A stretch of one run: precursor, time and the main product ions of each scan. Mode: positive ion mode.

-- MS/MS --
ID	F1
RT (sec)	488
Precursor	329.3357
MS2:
#1 209.1188=7
#2 223.1367=4
#3 225.1433=13
#4 251.1796=6
#5 252.9194=4
#6 255.1443=11
#7 265.1671=28
#8 269.0985=4
#9 273.1215=5
#10 283.1633=16
#11 293.1351=21
#12 310.2413=4
#13 311.1554=100
#14 312.1422=12

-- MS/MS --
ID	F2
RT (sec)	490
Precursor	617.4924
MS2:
#1 338.1219=17
#2 425.2052=16
#3 443.2090=34
#4 512.1838=12
#5 581.1127=11
#6 583.0796=11
#7 587.0171=8
#8 587.9208=11
#9 598.1814=27
#10 598.5395=16
#11 599.1935=100
#12 600.1319=59
#13 602.9179=15
#14 604.9690=30

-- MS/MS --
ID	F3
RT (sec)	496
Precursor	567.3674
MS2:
#1 531.0731=18
#2 532.0710=4
#3 549.0627=100
#4 550.0171=35
#5 551.0405=5

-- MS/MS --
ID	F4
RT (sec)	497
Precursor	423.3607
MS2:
#1 180.0845=15
#2 222.9406=24
#3 238.9586=16
#4 277.1427=42
#5 295.0958=100
#6 306.2093=19
#7 320.0221=17
#8 325.0842=14
#9 327.2093=36
#10 351.1304=49
#11 364.2078=33
#12 369.0907=75
#13 401.9282=14
#14 404.0616=19

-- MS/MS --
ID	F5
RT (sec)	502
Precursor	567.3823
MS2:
#1 513.0852=8
#2 514.0821=3
#3 531.0526=53
#4 532.0166=19
#5 533.0282=7
#6 549.0626=100
#7 550.0505=31
#8 551.0862=6

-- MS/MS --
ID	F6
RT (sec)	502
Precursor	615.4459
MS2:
#1 288.0521=11
#2 288.9488=8
#3 306.1135=10
#4 310.2157=4
#5 397.1641=5
#6 454.1708=6
#7 467.2990=4
#8 570.1470=8
#9 571.2397=28
#10 572.1917=5
#11 587.2606=5
#12 597.1719=100
#13 598.1780=36
#14 599.1486=10

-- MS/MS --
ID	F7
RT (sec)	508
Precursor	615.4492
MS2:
#1 269.0432=4
#2 288.0388=24
#3 289.0422=8
#4 306.0754=12
#5 310.1343=5
#6 397.1403=3
#7 454.1912=8
#8 466.2493=9
#9 570.2251=4
#10 571.2319=38
#11 572.2091=11
#12 597.1813=100
#13 598.1517=35
#14 599.1993=7

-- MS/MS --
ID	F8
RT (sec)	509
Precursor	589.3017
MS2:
#1 353.9785=41
#2 354.9274=45
#3 405.8676=22
#4 423.0451=30
#5 439.0705=21
#6 449.0305=42
#7 465.0739=100
#8 527.1509=26
#9 552.2970=24
#10 570.1813=26
#11 571.0210=98
#12 572.0282=96
#13 572.1412=18
#14 573.0049=43

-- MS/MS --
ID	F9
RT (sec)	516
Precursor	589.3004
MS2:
#1 208.2215=14
#2 226.1074=45
#3 538.2358=100
#4 539.2764=30
#5 545.2488=11
#6 552.2936=26
#7 556.1588=29
#8 557.2575=16
#9 569.7236=11
#10 570.1239=35
#11 570.3240=10
#12 571.0212=35
#13 571.3475=16
#14 572.0116=15

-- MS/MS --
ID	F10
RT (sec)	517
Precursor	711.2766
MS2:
#1 254.0988=15
#2 281.0906=15
#3 282.0405=78
#4 284.1173=55
#5 345.9263=28
#6 399.1341=81
#7 400.1246=14
#8 481.0126=14
#9 565.1602=19
#10 629.0285=93
#11 630.0486=38
#12 645.0063=63
#13 646.0349=21
#14 646.9578=100

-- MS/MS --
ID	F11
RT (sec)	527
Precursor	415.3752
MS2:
#1 115.0798=3
#2 117.0804=5
#3 119.1011=100
#4 120.1407=12
#5 127.0305=7
#6 133.0742=18
#7 151.0378=3
#8 247.0469=5
#9 259.0411=5
#10 277.0620=12
#11 279.0500=9
#12 295.0462=31
#13 296.0795=4
#14 397.1164=20

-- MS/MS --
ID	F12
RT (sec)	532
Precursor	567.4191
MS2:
#1 513.0872=5
#2 531.0419=95
#3 532.0311=31
#4 533.0991=4
#5 549.0373=100
#6 550.0128=30
#7 550.4938=3
#8 551.0322=6

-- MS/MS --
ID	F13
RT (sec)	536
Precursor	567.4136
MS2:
#1 257.0253=2
#2 513.0515=7
#3 513.9925=3
#4 531.0602=93
#5 532.0280=28
#6 533.0479=6
#7 549.0521=100
#8 550.0210=31
#9 551.0161=6

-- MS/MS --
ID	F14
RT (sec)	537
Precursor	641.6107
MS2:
#1 288.0153=12
#2 306.0410=14
#3 336.2083=3
#4 423.2555=4
#5 480.2894=6
#6 481.2587=3
#7 492.2678=8
#8 493.1471=3
#9 506.2448=3
#10 597.2018=25
#11 598.2053=9
#12 623.1844=100
#13 624.1564=44
#14 625.1766=9

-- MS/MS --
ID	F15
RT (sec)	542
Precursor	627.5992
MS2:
#1 185.0246=6
#2 272.0448=12
#3 273.0229=10
#4 290.0662=18
#5 338.1082=19
#6 425.1828=6
#7 469.1866=6
#8 522.1816=9
#9 582.2565=18
#10 583.2814=12
#11 599.2290=7
#12 609.2519=13
#13 610.1694=100
#14 611.1960=43

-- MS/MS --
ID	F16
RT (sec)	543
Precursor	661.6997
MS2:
#1 289.0075=14
#2 324.0964=30
#3 338.1731=25
#4 498.1745=12
#5 556.1785=14
#6 598.1925=18
#7 615.2637=34
#8 616.2350=12
#9 626.1496=31
#10 627.2117=13
#11 633.2291=100
#12 634.2688=30
#13 643.2294=91
#14 644.1708=34

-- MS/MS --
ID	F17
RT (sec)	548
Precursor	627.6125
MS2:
#1 185.0270=7
#2 272.0421=5
#3 273.0726=8
#4 290.0145=9
#5 310.2979=7
#6 338.1814=17
#7 425.2842=9
#8 522.2438=14
#9 582.2361=22
#10 583.2203=8
#11 609.2935=15
#12 610.2150=100
#13 611.1823=36
#14 612.2011=6

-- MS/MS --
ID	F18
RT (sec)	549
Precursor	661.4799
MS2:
#1 215.1709=7
#2 225.1347=5
#3 257.1048=8
#4 267.1891=15
#5 295.1435=11
#6 313.1828=100
#7 314.1755=17
#8 329.1682=6
#9 331.1711=22
#10 633.2396=6
#11 641.2052=9
#12 642.1479=67
#13 643.1635=35
#14 644.2307=9

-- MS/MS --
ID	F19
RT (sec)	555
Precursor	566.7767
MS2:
#1 229.0588=3
#2 423.0199=6
#3 424.0247=3
#4 441.0465=9
#5 501.0978=6
#6 505.0894=4
#7 513.0428=6
#8 529.0553=13
#9 531.0687=88
#10 532.0602=30
#11 547.0614=86
#12 548.0612=28
#13 549.0505=100
#14 550.0410=42

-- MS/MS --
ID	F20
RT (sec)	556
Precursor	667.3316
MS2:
#1 243.0753=10
#2 330.0727=17
#3 360.1846=25
#4 516.2412=26
#5 517.2033=14
#6 518.2902=15
#7 534.2250=73
#8 535.1364=19
#9 562.2151=26
#10 580.2535=37
#11 581.1987=11
#12 647.1921=14
#13 649.2076=100
#14 650.2178=42

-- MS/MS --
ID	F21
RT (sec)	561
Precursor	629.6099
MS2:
#1 257.0123=12
#2 274.1262=27
#3 275.0713=40
#4 292.0709=47
#5 316.0455=13
#6 338.1747=26
#7 356.1761=11
#8 425.1763=14
#9 496.2532=12
#10 524.1990=21
#11 542.1714=13
#12 611.2134=100
#13 612.2079=95
#14 613.1950=40

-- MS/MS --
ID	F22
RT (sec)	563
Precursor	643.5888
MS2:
#1 226.1858=3
#2 288.0320=13
#3 289.0753=3
#4 306.0718=14
#5 338.2065=5
#6 482.2227=4
#7 494.2554=7
#8 495.3145=3
#9 599.2521=26
#10 600.2360=7
#11 615.1621=3
#12 625.2220=100
#13 626.1671=29
#14 627.1900=6

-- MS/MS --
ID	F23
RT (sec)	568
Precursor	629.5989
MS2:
#1 274.0500=16
#2 275.0206=44
#3 292.1301=34
#4 310.2412=10
#5 338.1715=15
#6 356.2263=11
#7 425.1714=16
#8 496.2821=13
#9 524.1758=20
#10 542.1713=17
#11 585.2109=9
#12 611.2454=100
#13 612.2250=90
#14 613.2088=19

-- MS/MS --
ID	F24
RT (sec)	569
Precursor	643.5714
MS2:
#1 288.0174=13
#2 289.0243=3
#3 306.0751=12
#4 338.1803=4
#5 356.2091=3
#6 425.2740=5
#7 482.2179=7
#8 494.1910=6
#9 495.2589=4
#10 599.2174=35
#11 600.2375=8
#12 625.2059=100
#13 626.2098=35
#14 627.2429=6

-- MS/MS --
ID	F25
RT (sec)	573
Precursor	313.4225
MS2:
#1 187.1089=15
#2 211.1131=20
#3 213.0915=19
#4 225.1201=15
#5 227.1649=49
#6 228.1484=37
#7 229.1150=19
#8 231.1306=16
#9 253.1087=29
#10 257.1423=17
#11 267.1530=100
#12 268.1880=16
#13 277.1690=25
#14 295.1370=69

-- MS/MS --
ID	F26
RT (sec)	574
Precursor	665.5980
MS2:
#1 197.0004=6
#2 328.0411=8
#3 360.2602=10
#4 437.2636=9
#5 443.1875=6
#6 504.1907=11
#7 516.2484=25
#8 517.2211=11
#9 534.1993=100
#10 535.2421=30
#11 536.1646=5
#12 560.1596=9
#13 621.1971=27
#14 637.2581=6

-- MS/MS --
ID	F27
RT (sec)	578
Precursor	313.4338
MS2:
#1 197.0799=14
#2 211.1059=14
#3 213.1163=13
#4 225.1446=12
#5 227.1436=47
#6 228.1342=36
#7 229.1294=10
#8 239.1425=10
#9 253.1481=25
#10 257.0894=18
#11 267.1653=100
#12 268.1714=19
#13 277.1458=19
#14 295.1288=60

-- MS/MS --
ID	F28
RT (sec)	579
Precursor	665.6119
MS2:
#1 328.0556=15
#2 335.0472=7
#3 360.1729=14
#4 437.2442=7
#5 443.1984=9
#6 504.2334=10
#7 516.2271=31
#8 517.1895=10
#9 534.2085=100
#10 535.2184=33
#11 560.2256=16
#12 621.2338=21
#13 622.2306=7
#14 647.2050=12

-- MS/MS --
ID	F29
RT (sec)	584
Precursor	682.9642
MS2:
#1 326.9928=72
#2 328.0113=13
#3 353.0832=67
#4 354.1068=7
#5 360.1543=4
#6 377.1987=100
#7 378.2079=32
#8 464.2611=8
#9 492.1501=10
#10 515.5532=4
#11 640.1052=5
#12 656.0502=6
#13 663.1918=15
#14 664.1553=24

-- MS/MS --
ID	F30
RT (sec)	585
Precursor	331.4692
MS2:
#1 211.1411=2
#2 225.0896=3
#3 227.1447=12
#4 228.1840=3
#5 253.1568=4
#6 267.1897=18
#7 268.1790=5
#8 277.1771=4
#9 295.1478=10
#10 296.1127=4
#11 313.1526=100
#12 314.1747=22

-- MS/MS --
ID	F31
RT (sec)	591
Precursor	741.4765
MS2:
#1 233.0428=3
#2 411.1488=6
#3 412.1259=3
#4 429.1360=4
#5 493.0451=7
#6 494.1114=2
#7 658.7217=3
#8 659.0582=36
#9 660.0397=19
#10 675.9349=3
#11 676.2711=3
#12 676.9954=100
#13 677.9883=26

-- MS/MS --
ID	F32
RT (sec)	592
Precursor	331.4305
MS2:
#1 211.1198=3
#2 225.1882=5
#3 227.1539=11
#4 228.1387=3
#5 267.1684=14
#6 268.1775=3
#7 277.1710=5
#8 295.1501=15
#9 313.1780=100
#10 314.1492=15

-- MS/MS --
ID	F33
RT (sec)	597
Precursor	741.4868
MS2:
#1 233.0646=2
#2 312.0739=3
#3 411.1563=7
#4 412.1535=2
#5 429.1133=2
#6 493.0007=12
#7 494.0707=2
#8 659.0269=34
#9 660.0438=23
#10 676.9887=100
#11 677.9705=26

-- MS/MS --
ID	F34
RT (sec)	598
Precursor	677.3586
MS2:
#1 197.0640=3
#2 232.0549=12
#3 233.0786=6
#4 300.0292=6
#5 399.0764=6
#6 411.1576=12
#7 412.1331=7
#8 428.0645=5
#9 429.1259=4
#10 493.0277=7
#11 658.0173=5
#12 658.5870=6
#13 659.0267=100
#14 659.9982=24

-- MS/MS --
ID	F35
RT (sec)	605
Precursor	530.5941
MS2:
#1 157.1412=8
#2 158.0356=13
#3 175.0732=76
#4 340.0530=11
#5 356.1490=100
#6 357.1752=18
#7 384.0922=16
#8 427.2109=12
#9 439.0395=6
#10 453.1730=10
#11 483.1470=13
#12 511.3108=8
#13 512.2008=21
#14 513.2207=15

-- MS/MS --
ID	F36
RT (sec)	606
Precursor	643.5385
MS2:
#1 275.0599=4
#2 288.0486=16
#3 289.0474=4
#4 306.0390=11
#5 338.1937=5
#6 425.2358=4
#7 482.1737=6
#8 494.2296=8
#9 599.2635=29
#10 600.2286=10
#11 615.2478=4
#12 625.2343=100
#13 626.2048=40
#14 627.1915=9

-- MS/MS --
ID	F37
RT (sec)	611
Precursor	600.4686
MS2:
#1 175.0795=10
#2 310.2333=5
#3 338.0972=3
#4 398.1660=2
#5 426.1596=15
#6 427.2808=3
#7 455.2589=3
#8 483.2056=2
#9 565.3586=9
#10 566.2764=3
#11 572.3947=2
#12 582.3350=100
#13 583.3512=43
#14 584.3302=10

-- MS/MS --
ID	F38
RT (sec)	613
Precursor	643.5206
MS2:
#1 288.0359=17
#2 289.1030=5
#3 306.0435=16
#4 338.2049=3
#5 425.2589=4
#6 482.2566=3
#7 494.2527=6
#8 581.2069=3
#9 599.2286=33
#10 600.2005=9
#11 615.2325=5
#12 625.1898=100
#13 626.1594=29
#14 627.2537=7

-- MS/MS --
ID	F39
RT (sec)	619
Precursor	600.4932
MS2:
#1 175.0488=47
#2 176.0485=5
#3 263.0191=24
#4 264.0602=6
#5 310.1963=45
#6 311.2205=8
#7 338.0177=6
#8 338.2398=7
#9 398.1387=14
#10 425.7061=9
#11 426.1711=100
#12 427.1431=20
#13 582.1810=42
#14 583.1680=15

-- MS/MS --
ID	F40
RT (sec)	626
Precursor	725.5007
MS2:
#1 233.1339=2
#2 411.1200=3
#3 429.0751=2
#4 493.0106=5
#5 493.9715=2
#6 579.9502=2
#7 643.0751=35
#8 644.0320=17
#9 645.1296=3
#10 661.0220=100
#11 661.5538=2
#12 661.9847=34
#13 662.9597=3

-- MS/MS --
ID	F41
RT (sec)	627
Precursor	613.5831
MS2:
#1 226.1432=49
#2 259.0336=100
#3 276.0564=83
#4 338.1687=92
#5 356.1784=36
#6 409.1622=65
#7 496.2391=67
#8 524.2212=100
#9 525.1854=38
#10 542.2006=77
#11 569.2733=41
#12 585.2296=58
#13 595.2769=68
#14 596.3005=26

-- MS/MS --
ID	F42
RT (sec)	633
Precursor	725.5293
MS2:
#1 233.0528=2
#2 411.2080=4
#3 429.1159=3
#4 493.0678=4
#5 579.9138=2
#6 643.0271=27
#7 644.0358=18
#8 661.0153=100
#9 661.9767=35
#10 678.0666=2
#11 680.1462=12
#12 707.1996=2
#13 723.3914=4

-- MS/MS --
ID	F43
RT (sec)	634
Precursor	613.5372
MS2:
#1 259.0425=63
#2 276.0740=71
#3 338.1664=50
#4 356.1916=51
#5 409.1169=47
#6 496.2372=43
#7 524.1873=32
#8 542.0267=30
#9 542.2537=31
#10 585.2578=42
#11 594.0822=48
#12 595.1543=56
#13 596.2365=100
#14 597.2672=73

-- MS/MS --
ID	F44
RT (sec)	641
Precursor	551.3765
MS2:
#1 515.0884=11
#2 516.0707=5
#3 533.0647=100
#4 534.0421=29
#5 535.0529=7

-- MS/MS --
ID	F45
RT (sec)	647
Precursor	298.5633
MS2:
#1 135.0845=19
#2 136.0531=18
#3 137.0535=16
#4 155.1797=10
#5 169.0214=22
#6 174.1468=24
#7 180.0834=38
#8 180.9593=16
#9 242.9915=34
#10 253.1154=12
#11 261.0452=41
#12 263.2713=11
#13 279.2704=57
#14 279.9959=100

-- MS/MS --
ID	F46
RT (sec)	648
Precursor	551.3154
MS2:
#1 425.0901=12
#2 426.0672=24
#3 427.0005=2
#4 515.1146=10
#5 515.9321=2
#6 516.1399=2
#7 532.0710=40
#8 533.0658=100
#9 534.0573=27
#10 535.0881=4

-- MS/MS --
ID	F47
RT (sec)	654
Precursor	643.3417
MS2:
#1 288.0162=15
#2 306.0253=8
#3 425.2684=6
#4 482.2007=5
#5 494.1451=4
#6 599.2556=21
#7 600.2655=4
#8 607.2900=6
#9 608.2402=3
#10 615.1463=3
#11 623.3865=3
#12 624.3902=79
#13 625.2440=100
#14 626.2440=32

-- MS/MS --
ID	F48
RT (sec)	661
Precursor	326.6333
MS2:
#1 176.9709=19
#2 186.2326=95
#3 211.0290=35
#4 225.0360=27
#5 227.1693=30
#6 231.1368=20
#7 251.1402=28
#8 267.2374=57
#9 271.0660=23
#10 277.0837=29
#11 295.0750=63
#12 296.3136=100
#13 308.0975=51
#14 318.0222=25

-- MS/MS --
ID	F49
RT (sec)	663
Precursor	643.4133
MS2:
#1 288.0430=11
#2 296.0815=41
#3 306.1018=7
#4 314.1563=7
#5 425.1150=4
#6 459.3015=4
#7 494.1426=5
#8 599.2184=29
#9 600.2314=10
#10 615.2333=6
#11 624.3969=64
#12 625.2346=100
#13 626.2237=38
#14 627.1729=4

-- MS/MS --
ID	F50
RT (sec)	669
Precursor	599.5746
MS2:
#1 314.2336=4
#2 343.1292=5
#3 344.1452=17
#4 361.0791=5
#5 383.2628=6
#6 415.2207=7
#7 511.3448=4
#8 571.3812=6
#9 579.8081=5
#10 580.2714=10
#11 581.3069=100
#12 582.3334=48
#13 583.3378=15
#14 589.0360=4

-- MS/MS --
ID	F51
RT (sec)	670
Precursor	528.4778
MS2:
#1 171.1393=4
#2 196.9785=5
#3 244.1593=7
#4 272.1491=15
#5 273.1682=4
#6 376.9870=5
#7 384.0378=4
#8 429.9976=4
#9 483.2153=4
#10 508.9676=4
#11 509.4138=18
#12 510.3721=100
#13 511.3146=33
#14 512.3556=9

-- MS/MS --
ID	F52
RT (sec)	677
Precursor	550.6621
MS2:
#1 168.0121=4
#2 236.0375=100
#3 236.9811=6
#4 238.0889=10
#5 294.0824=16
#6 295.1386=4
#7 395.1761=6
#8 405.3569=5
#9 448.1991=9
#10 490.7769=5
#11 505.3347=4
#12 530.9624=4
#13 532.2405=6
#14 533.0851=5

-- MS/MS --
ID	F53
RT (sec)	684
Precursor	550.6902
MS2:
#1 236.0509=100
#2 237.0950=26
#3 294.0718=27
#4 318.0320=13
#5 425.0663=12
#6 439.3696=100
#7 440.3569=15
#8 451.1876=32
#9 465.2522=53
#10 466.1977=16
#11 531.0237=75
#12 532.1089=24
#13 533.0884=87
#14 534.1064=31

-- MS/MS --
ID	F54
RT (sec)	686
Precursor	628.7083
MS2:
#1 272.1274=2
#2 273.1273=4
#3 582.3194=3
#4 593.3846=9
#5 594.3010=6
#6 601.3433=2
#7 609.3453=17
#8 610.4062=100
#9 611.3685=54
#10 612.2178=11
#11 612.4032=2

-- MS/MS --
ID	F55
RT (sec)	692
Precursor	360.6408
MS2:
#1 186.9280=3
#2 230.8341=4
#3 235.0389=3
#4 257.1781=3
#5 259.0846=4
#6 262.0047=15
#7 268.3123=100
#8 291.2098=4
#9 326.9928=7
#10 341.0958=8
#11 341.3177=6
#12 341.8331=8
#13 342.1445=7
#14 343.1422=7

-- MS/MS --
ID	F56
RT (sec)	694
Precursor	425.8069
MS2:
#1 267.0936=15
#2 283.1887=13
#3 295.1792=11
#4 301.1105=19
#5 313.2177=34
#6 315.1773=14
#7 365.1560=40
#8 367.2286=13
#9 381.3006=12
#10 389.1788=10
#11 406.1843=14
#12 407.1983=100
#13 408.2958=38
#14 409.2849=24

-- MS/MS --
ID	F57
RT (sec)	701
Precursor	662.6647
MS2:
#1 336.1126=76
#2 337.1367=23
#3 354.0932=8
#4 449.2213=29
#5 450.2629=11
#6 495.1622=15
#7 535.1826=9
#8 549.2400=100
#9 550.2373=21
#10 551.2676=30
#11 607.3102=15
#12 625.3454=8
#13 643.3080=13
#14 645.2875=8

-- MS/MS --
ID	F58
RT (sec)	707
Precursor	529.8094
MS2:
#1 154.0703=6
#2 171.1171=23
#3 200.0904=7
#4 255.1293=30
#5 273.1556=6
#6 312.2601=26
#7 328.1807=5
#8 337.1726=6
#9 338.2021=5
#10 469.1120=8
#11 510.3506=26
#12 511.3291=100
#13 512.3269=37
#14 513.1237=5

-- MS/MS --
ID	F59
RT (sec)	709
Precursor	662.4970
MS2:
#1 332.1103=41
#2 333.1084=54
#3 336.1725=36
#4 384.0455=16
#5 495.2067=48
#6 549.2697=28
#7 551.2596=100
#8 607.2955=92
#9 622.2526=22
#10 625.2936=15
#11 642.3798=24
#12 643.2026=42
#13 643.4098=18
#14 644.2072=23

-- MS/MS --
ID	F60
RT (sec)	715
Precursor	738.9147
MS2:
#1 236.1185=22
#2 456.3448=100
#3 457.3494=30
#4 474.3633=62
#5 475.3470=11
#6 482.3674=52
#7 483.3461=18
#8 484.3163=6
#9 500.3819=17
#10 501.3067=7
#11 691.2711=9
#12 719.2986=10
#13 720.3528=8
#14 721.4215=9

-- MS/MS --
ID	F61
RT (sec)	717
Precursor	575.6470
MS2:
#1 332.0392=56
#2 413.3211=13
#3 431.1286=17
#4 460.2945=14
#5 477.1317=100
#6 478.0582=29
#7 511.0137=22
#8 511.9090=12
#9 514.3715=16
#10 531.6293=13
#11 555.9136=13
#12 556.2032=44
#13 557.2269=32
#14 558.2797=31

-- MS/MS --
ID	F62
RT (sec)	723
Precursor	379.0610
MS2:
#1 145.1037=39
#2 185.1245=24
#3 199.1451=39
#4 213.1641=29
#5 239.1390=31
#6 251.1674=25
#7 253.1506=96
#8 254.1217=24
#9 267.1271=29
#10 281.1881=22
#11 283.2059=30
#12 293.1764=29
#13 295.2028=86
#14 309.2104=100

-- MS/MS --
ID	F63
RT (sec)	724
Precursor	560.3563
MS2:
#1 348.2458=17
#2 381.2668=19
#3 383.2440=16
#4 391.2848=51
#5 392.2552=19
#6 393.2675=26
#7 401.2710=23
#8 409.2335=41
#9 410.1766=16
#10 427.2174=83
#11 428.2331=28
#12 516.2279=14
#13 542.2435=100
#14 543.2729=30

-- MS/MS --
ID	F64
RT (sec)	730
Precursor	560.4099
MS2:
#1 381.2472=15
#2 383.2567=16
#3 391.2587=35
#4 393.2418=11
#5 394.2531=9
#6 401.2461=27
#7 409.2767=23
#8 410.1967=12
#9 427.2566=100
#10 428.2133=21
#11 516.2964=10
#12 541.2317=13
#13 542.2233=64
#14 543.2567=22

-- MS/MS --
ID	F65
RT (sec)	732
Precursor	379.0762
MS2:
#1 157.0741=87
#2 159.0951=98
#3 171.1099=100
#4 172.1583=20
#5 185.0739=28
#6 195.0050=18
#7 197.1144=45
#8 199.1205=24
#9 211.1880=23
#10 251.1515=43
#11 253.1293=69
#12 293.2001=46
#13 307.2125=18
#14 348.1760=20

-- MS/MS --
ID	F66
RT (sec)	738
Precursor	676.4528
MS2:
#1 236.0664=47
#2 308.1291=28
#3 336.1327=99
#4 350.2180=45
#5 351.0573=26
#6 354.1086=24
#7 463.2328=33
#8 481.2223=33
#9 549.2186=42
#10 563.2323=100
#11 639.1437=27
#12 656.3126=38
#13 657.2560=56
#14 658.2303=26

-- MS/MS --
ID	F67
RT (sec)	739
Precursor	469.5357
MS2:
#1 171.1716=55
#2 217.0081=41
#3 311.3660=43
#4 325.1479=63
#5 331.0751=52
#6 371.0708=50
#7 387.1041=65
#8 408.2801=74
#9 409.3271=57
#10 446.8602=50
#11 449.2957=49
#12 450.1635=62
#13 451.1939=100
#14 453.2196=42

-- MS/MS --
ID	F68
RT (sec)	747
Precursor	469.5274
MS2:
#1 227.2531=23
#2 275.0853=28
#3 283.1275=34
#4 343.0542=50
#5 368.3344=25
#6 387.0303=38
#7 413.1794=52
#8 445.1100=25
#9 446.0086=26
#10 446.5354=48
#11 446.9043=37
#12 450.2962=53
#13 451.2554=63
#14 452.2734=100

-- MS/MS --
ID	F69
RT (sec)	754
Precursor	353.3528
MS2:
#1 173.9591=6
#2 203.8969=10
#3 225.1784=8
#4 241.8343=8
#5 243.1782=11
#6 291.9594=9
#7 301.3655=14
#8 310.2722=6
#9 319.1422=6
#10 332.1488=6
#11 333.1802=7
#12 334.1043=100
#13 334.9737=24
#14 336.1775=6

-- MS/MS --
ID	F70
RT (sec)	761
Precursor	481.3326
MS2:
#1 283.1298=23
#2 339.1426=12
#3 355.1686=100
#4 356.2203=14
#5 409.0857=9
#6 435.2603=47
#7 436.3490=20
#8 440.0155=11
#9 461.1527=10
#10 462.0085=8
#11 463.0442=9
#12 463.3604=14
#13 464.3533=32
#14 465.2471=21

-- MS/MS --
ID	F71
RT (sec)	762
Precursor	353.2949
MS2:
#1 165.1516=12
#2 201.1780=7
#3 252.9592=7
#4 265.1154=8
#5 279.1781=7
#6 281.2543=11
#7 292.0397=8
#8 311.1713=18
#9 325.3343=8
#10 331.9790=11
#11 332.2369=14
#12 333.3497=22
#13 334.0884=100
#14 335.2063=67

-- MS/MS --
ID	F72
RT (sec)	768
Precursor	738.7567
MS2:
#1 236.1174=19
#2 456.3644=100
#3 457.3525=24
#4 458.3696=3
#5 474.3567=50
#6 475.3766=13
#7 480.2938=4
#8 482.3337=48
#9 483.3315=13
#10 500.4038=18
#11 501.3426=3
#12 718.5672=5
#13 719.5580=3
#14 722.5713=2

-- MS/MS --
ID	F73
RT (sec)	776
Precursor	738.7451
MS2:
#1 236.1327=20
#2 456.3350=100
#3 457.3762=27
#4 474.3484=43
#5 475.3216=17
#6 480.2538=4
#7 482.3241=56
#8 483.3193=14
#9 500.3560=12
#10 501.3620=3
#11 718.5378=5
#12 719.2922=4
#13 720.4104=4
#14 736.5035=3

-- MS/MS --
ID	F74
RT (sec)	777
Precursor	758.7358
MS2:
#1 283.2250=84
#2 284.2172=31
#3 313.2421=31
#4 501.3040=82
#5 597.2917=48
#6 673.4747=55
#7 687.2913=30
#8 693.4528=41
#9 715.4160=37
#10 716.3560=34
#11 738.2915=64
#12 739.3698=74
#13 740.4830=55
#14 741.3536=100

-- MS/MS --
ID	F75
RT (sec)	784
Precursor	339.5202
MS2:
#1 163.1686=6
#2 185.1274=7
#3 195.1558=6
#4 199.1326=9
#5 213.1205=6
#6 227.1245=7
#7 241.1711=9
#8 255.1709=13
#9 269.1648=8
#10 283.1716=6
#11 303.2697=34
#12 304.2835=12
#13 321.2663=100
#14 322.2677=24

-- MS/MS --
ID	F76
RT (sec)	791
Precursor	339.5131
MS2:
#1 171.0505=6
#2 185.1163=6
#3 191.1496=8
#4 195.1798=6
#5 199.1328=8
#6 213.1270=5
#7 219.1901=6
#8 227.2139=9
#9 237.1218=6
#10 256.2606=6
#11 303.2363=48
#12 304.3005=5
#13 321.3012=100
#14 322.2424=15

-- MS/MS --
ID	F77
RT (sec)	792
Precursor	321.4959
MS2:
#1 109.0304=11
#2 121.1171=6
#3 123.1122=11
#4 135.0661=9
#5 151.1777=9
#6 162.9727=8
#7 177.1296=11
#8 181.0602=7
#9 189.9512=10
#10 233.1779=7
#11 290.1098=100
#12 291.1565=12
#13 303.2729=85
#14 304.1235=8

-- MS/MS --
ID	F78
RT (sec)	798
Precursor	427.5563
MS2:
#1 214.9596=29
#2 255.1814=55
#3 273.0910=38
#4 281.0845=33
#5 283.0529=29
#6 285.0498=31
#7 297.1785=46
#8 327.2477=33
#9 381.3059=48
#10 391.3396=32
#11 408.2510=39
#12 409.1951=100
#13 410.3412=50
#14 411.3554=60

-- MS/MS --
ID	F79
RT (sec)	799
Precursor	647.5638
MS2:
#1 291.0851=14
#2 329.1779=18
#3 347.1038=14
#4 385.1821=38
#5 386.1810=15
#6 441.2335=100
#7 442.2538=28
#8 535.2358=10
#9 591.3035=38
#10 592.2965=11
#11 603.2460=10
#12 611.3651=19
#13 629.2778=14
#14 630.4750=12

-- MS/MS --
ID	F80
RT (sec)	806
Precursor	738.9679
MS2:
#1 236.1208=17
#2 237.1283=3
#3 456.3200=100
#4 457.3567=35
#5 458.2629=3
#6 474.3499=60
#7 475.3594=14
#8 482.3161=60
#9 483.3065=17
#10 500.3433=11
#11 501.3441=6
#12 718.4860=3
#13 720.6105=3
#14 728.4938=3

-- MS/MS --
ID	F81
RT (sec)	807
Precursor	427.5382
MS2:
#1 147.0327=11
#2 283.1393=6
#3 285.1269=39
#4 301.0919=10
#5 303.0861=15
#6 321.1619=7
#7 325.2191=7
#8 327.2321=10
#9 367.2786=8
#10 381.2194=10
#11 391.1831=14
#12 408.2776=8
#13 409.2753=100
#14 410.2554=31

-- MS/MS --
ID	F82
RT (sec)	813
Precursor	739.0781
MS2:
#1 236.1282=19
#2 237.0798=4
#3 412.3624=3
#4 456.3398=100
#5 457.3322=30
#6 474.3639=49
#7 475.3706=10
#8 476.3595=3
#9 482.3389=56
#10 483.2950=17
#11 500.3103=16
#12 501.3009=4
#13 598.3497=2
#14 720.4139=4

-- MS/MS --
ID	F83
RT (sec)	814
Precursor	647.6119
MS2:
#1 291.0838=11
#2 329.1663=18
#3 347.1490=19
#4 385.2289=23
#5 386.1552=9
#6 441.2308=100
#7 442.2313=29
#8 591.3509=42
#9 592.3071=16
#10 601.2277=14
#11 613.1863=9
#12 628.3029=12
#13 629.2384=64
#14 630.2247=13

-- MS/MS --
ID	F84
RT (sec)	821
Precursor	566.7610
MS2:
#1 341.3073=97
#2 342.2918=18
#3 359.1270=4
#4 386.1863=11
#5 387.1916=100
#6 387.7072=61
#7 388.1936=54
#8 388.6918=19
#9 389.2200=5
#10 389.7408=3
#11 415.1370=7
#12 507.2040=7
#13 508.1084=3
#14 509.2513=5

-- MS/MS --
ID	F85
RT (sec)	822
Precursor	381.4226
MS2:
#1 188.0850=20
#2 196.1470=22
#3 224.0219=33
#4 261.0528=42
#5 321.2095=100
#6 336.1779=48
#7 339.0975=20
#8 340.0905=49
#9 347.3030=53
#10 361.3031=71
#11 362.1625=21
#12 363.4355=68
#13 365.3658=81
#14 373.1126=50

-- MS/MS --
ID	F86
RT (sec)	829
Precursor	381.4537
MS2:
#1 149.0218=15
#2 151.1782=18
#3 162.9664=15
#4 163.1455=23
#5 309.1159=17
#6 322.2741=19
#7 325.8657=22
#8 339.2137=48
#9 352.1667=15
#10 358.8052=38
#11 360.1529=16
#12 362.2802=100
#13 363.3644=42
#14 368.0544=29

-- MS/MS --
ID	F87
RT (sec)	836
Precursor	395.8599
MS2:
#1 241.1271=8
#2 251.1239=27
#3 253.1682=13
#4 269.1246=29
#5 271.1409=11
#6 293.1864=28
#7 294.1833=10
#8 307.2040=18
#9 311.1762=100
#10 312.1800=19
#11 325.2168=13
#12 335.2028=8
#13 377.2567=66
#14 378.2894=19

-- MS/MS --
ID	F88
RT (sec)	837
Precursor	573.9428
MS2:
#1 263.2402=15
#2 276.2057=17
#3 277.3402=15
#4 280.2159=46
#5 313.2730=36
#6 376.3103=28
#7 394.2430=17
#8 527.4781=13
#9 538.2811=40
#10 538.4950=71
#11 539.5069=40
#12 555.3087=17
#13 556.4466=100
#14 557.4392=68

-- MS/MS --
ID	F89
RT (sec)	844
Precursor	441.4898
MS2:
#1 261.1111=33
#2 283.2057=26
#3 331.1761=52
#4 337.1393=60
#5 341.1674=28
#6 345.2353=100
#7 346.2128=30
#8 353.1524=52
#9 405.2382=29
#10 410.2816=34
#11 421.2542=27
#12 422.3027=55
#13 423.3258=87
#14 424.2719=33

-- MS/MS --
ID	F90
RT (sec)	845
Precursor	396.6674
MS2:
#1 251.0936=28
#2 253.1904=19
#3 269.2084=23
#4 270.1893=11
#5 293.1729=18
#6 297.2314=12
#7 307.1538=31
#8 311.1463=92
#9 312.2329=19
#10 325.2208=13
#11 354.1819=9
#12 377.2817=100
#13 378.2838=51
#14 379.2878=19

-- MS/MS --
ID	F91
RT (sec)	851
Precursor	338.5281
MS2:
#1 106.0904=8
#2 120.1291=4
#3 134.1029=100
#4 135.1271=11
#5 170.1000=6
#6 226.1324=14
#7 252.1799=5
#8 256.0913=5
#9 266.1292=45
#10 267.1634=69
#11 268.1307=10
#12 282.1714=11
#13 293.1468=4
#14 301.3030=4

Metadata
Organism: Fungi
Acquired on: amaZon X
Preparation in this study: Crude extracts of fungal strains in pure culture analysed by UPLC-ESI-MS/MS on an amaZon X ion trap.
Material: crude extract of pure fungal culture
Setting: root endosphere isolate
Method: UPLC-ESI-MS/MS, amaZon X
Dataset: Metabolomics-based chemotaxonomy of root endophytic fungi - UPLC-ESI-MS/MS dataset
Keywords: Endophytes, Fungi
